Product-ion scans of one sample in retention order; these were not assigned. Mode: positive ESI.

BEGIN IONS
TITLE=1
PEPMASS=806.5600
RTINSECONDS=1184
806.5650 23
747.4920 44
623.5001 100
601.5178 25
184.0730 10
146.9816 45
END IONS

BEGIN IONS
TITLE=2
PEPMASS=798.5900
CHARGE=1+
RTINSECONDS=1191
754.5659 4
185.0401 18
184.0274 100
END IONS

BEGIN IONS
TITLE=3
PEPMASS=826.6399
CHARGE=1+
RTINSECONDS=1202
809.6432 18
808.7672 18
797.2743 25
796.6209 10
795.8120 7
794.7903 29
783.8412 5
768.8529 94
767.6261 100
766.7044 23
741.8770 5
740.8584 6
733.5980 6
702.5908 5
696.4547 8
643.8031 11
641.6476 13
538.5125 6
528.5925 6
516.5641 6
502.4357 6
501.5263 13
464.4203 22
462.4520 17
398.3666 8
372.3676 5
198.0483 8
184.1148 26
END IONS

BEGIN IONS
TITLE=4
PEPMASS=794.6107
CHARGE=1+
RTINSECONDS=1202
735.5159 100
611.5805 15
184.0812 56
END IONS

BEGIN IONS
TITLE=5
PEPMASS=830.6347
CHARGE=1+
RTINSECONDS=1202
779.9054 4
771.5551 26
647.5605 100
647.4288 18
646.5475 11
502.3223 4
445.2699 6
391.0467 4
343.1406 4
185.0771 7
184.0726 74
146.9812 24
END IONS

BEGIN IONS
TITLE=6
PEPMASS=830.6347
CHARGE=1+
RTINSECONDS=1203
794.7477 5
790.6501 9
772.6708 21
771.6627 100
771.0554 11
647.6536 12
504.4685 4
END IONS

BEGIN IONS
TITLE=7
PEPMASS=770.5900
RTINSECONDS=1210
186.1160 5
185.0595 21
184.0700 100
END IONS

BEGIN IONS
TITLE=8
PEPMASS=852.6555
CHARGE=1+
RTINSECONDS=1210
835.6584 6
834.7939 20
832.6133 9
822.4877 8
818.7027 4
816.7469 6
795.6517 5
794.6631 75
793.6794 100
792.5582 37
767.7059 8
735.8359 22
735.1633 8
711.7140 5
669.6661 7
668.7419 6
490.4159 21
478.4077 6
464.4244 7
311.3608 7
293.1617 5
184.0394 9
END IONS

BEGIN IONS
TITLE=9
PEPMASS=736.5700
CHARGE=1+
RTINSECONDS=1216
186.0772 10
185.0765 25
184.0730 100
END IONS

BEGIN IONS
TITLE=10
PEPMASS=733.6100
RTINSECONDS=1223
186.0772 11
185.0765 24
184.0729 100
END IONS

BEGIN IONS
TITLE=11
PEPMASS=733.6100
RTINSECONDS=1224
715.6677 17
186.0705 11
185.0803 31
184.0815 100
END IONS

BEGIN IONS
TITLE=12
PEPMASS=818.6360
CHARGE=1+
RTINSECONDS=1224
760.7399 100
759.5807 52
758.7517 4
689.9498 13
677.9181 4
504.3370 4
184.1111 22
END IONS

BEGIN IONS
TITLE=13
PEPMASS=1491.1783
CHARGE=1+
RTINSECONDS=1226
943.7135 100
774.7087 8
760.6736 67
731.6696 49
END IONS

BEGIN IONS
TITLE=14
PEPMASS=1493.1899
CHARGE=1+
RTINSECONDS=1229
945.7346 65
944.7266 100
943.7390 37
775.6743 6
762.6718 31
761.6681 58
760.6559 36
746.6931 4
733.6500 25
732.6566 48
731.6609 21
END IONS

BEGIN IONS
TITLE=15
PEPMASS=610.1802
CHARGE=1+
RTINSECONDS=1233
418.9945 6
415.0358 10
400.9840 17
355.0693 100
344.9760 5
299.0612 16
285.0089 29
281.0504 22
266.9985 13
239.0944 11
221.0840 34
149.0446 16
147.0654 4
END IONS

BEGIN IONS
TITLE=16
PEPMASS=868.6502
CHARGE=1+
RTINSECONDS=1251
868.6500 19
810.7332 100
809.7290 14
808.7568 13
584.4257 4
506.4158 5
502.3910 11
END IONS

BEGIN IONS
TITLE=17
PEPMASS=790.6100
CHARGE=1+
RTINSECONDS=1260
187.0807 9
186.0774 39
185.0766 40
184.0730 100
END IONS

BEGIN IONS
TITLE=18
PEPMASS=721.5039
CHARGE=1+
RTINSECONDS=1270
703.9066 24
702.5872 7
692.0908 6
685.8557 7
685.0867 5
676.1699 5
671.6274 5
663.7197 5
661.7497 16
619.7979 9
597.6056 27
591.3743 10
584.4155 6
580.6514 5
575.5361 46
566.0792 11
554.4025 7
553.6024 5
546.7372 8
533.4271 5
521.3630 9
510.2886 5
479.4309 5
311.3179 8
295.1717 5
186.2047 7
185.1128 31
184.0879 100
END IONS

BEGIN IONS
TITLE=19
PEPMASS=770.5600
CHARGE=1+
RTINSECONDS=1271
711.4906 5
629.5416 13
587.4993 19
565.5181 15
342.3077 9
341.3031 4
184.0730 100
146.9815 30
END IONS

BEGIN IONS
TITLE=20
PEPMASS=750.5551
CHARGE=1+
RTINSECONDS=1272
732.8064 6
663.4755 9
626.6499 47
625.6180 61
392.4194 6
390.3607 17
364.3836 9
186.1270 5
185.0550 21
184.0748 100
END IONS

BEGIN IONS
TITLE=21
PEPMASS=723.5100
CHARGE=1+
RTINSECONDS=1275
714.8455 7
706.6356 13
705.7025 39
705.0363 13
680.5699 5
679.5777 6
665.5272 5
664.5322 95
663.5424 62
647.1329 4
625.5948 100
608.5036 7
607.4828 5
603.5626 9
599.6019 58
598.6215 17
593.5155 7
577.6086 6
576.6515 9
551.4026 6
535.3814 6
482.3531 4
421.2767 5
327.7620 7
186.1107 6
184.1839 13
END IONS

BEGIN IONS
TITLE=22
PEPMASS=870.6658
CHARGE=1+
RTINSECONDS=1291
733.8308 4
693.0963 5
674.7505 5
640.3195 6
490.3624 8
308.0054 15
233.0373 5
184.0730 100
147.1579 5
146.9826 8
134.0344 5
105.0103 5
END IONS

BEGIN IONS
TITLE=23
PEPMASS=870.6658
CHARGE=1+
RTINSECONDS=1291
812.7571 100
811.6969 26
810.8260 6
490.4310 11
184.1063 5
END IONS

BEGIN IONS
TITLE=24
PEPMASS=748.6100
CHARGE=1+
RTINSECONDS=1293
186.0445 5
185.0480 20
184.0894 100
END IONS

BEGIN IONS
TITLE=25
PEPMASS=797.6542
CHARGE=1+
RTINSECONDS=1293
797.6424 5
779.6859 13
738.5753 4
737.5782 6
185.0210 7
184.0424 100
END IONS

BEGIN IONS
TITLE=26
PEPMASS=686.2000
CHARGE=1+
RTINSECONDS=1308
431.0865 58
430.0889 20
429.0883 27
402.9822 19
361.0261 73
360.0282 42
359.0279 77
357.0674 67
356.0705 35
355.0695 65
343.0152 100
342.0180 52
341.0173 97
299.0618 15
287.0069 12
286.0087 12
285.0088 22
283.0472 13
281.0504 22
239.0946 20
227.0394 13
225.0428 44
223.0796 20
222.0841 20
221.0841 57
207.0317 12
149.0448 49
147.0654 12
END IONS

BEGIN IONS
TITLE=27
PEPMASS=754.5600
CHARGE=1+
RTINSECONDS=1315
736.6113 41
735.6750 9
394.3023 56
393.3283 100
392.3418 65
363.2780 15
362.2770 24
361.3149 15
END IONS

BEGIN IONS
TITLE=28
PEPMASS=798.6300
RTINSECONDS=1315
185.0714 8
184.0696 100
END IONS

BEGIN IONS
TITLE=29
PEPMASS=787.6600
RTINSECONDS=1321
769.7219 15
768.7943 7
727.5052 4
186.0448 9
185.1112 17
184.0592 100
END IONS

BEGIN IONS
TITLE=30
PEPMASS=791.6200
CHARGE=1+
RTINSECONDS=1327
186.0773 17
185.0766 28
184.0730 100
END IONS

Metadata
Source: Homo sapiens
Mass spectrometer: LTQ Velos ETD
Study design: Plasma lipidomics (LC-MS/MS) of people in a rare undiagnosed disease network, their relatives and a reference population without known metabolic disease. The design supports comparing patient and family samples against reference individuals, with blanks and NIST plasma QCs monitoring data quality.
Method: LC-MS/MS lipidomics positive mode
Material: blood plasma
Clinical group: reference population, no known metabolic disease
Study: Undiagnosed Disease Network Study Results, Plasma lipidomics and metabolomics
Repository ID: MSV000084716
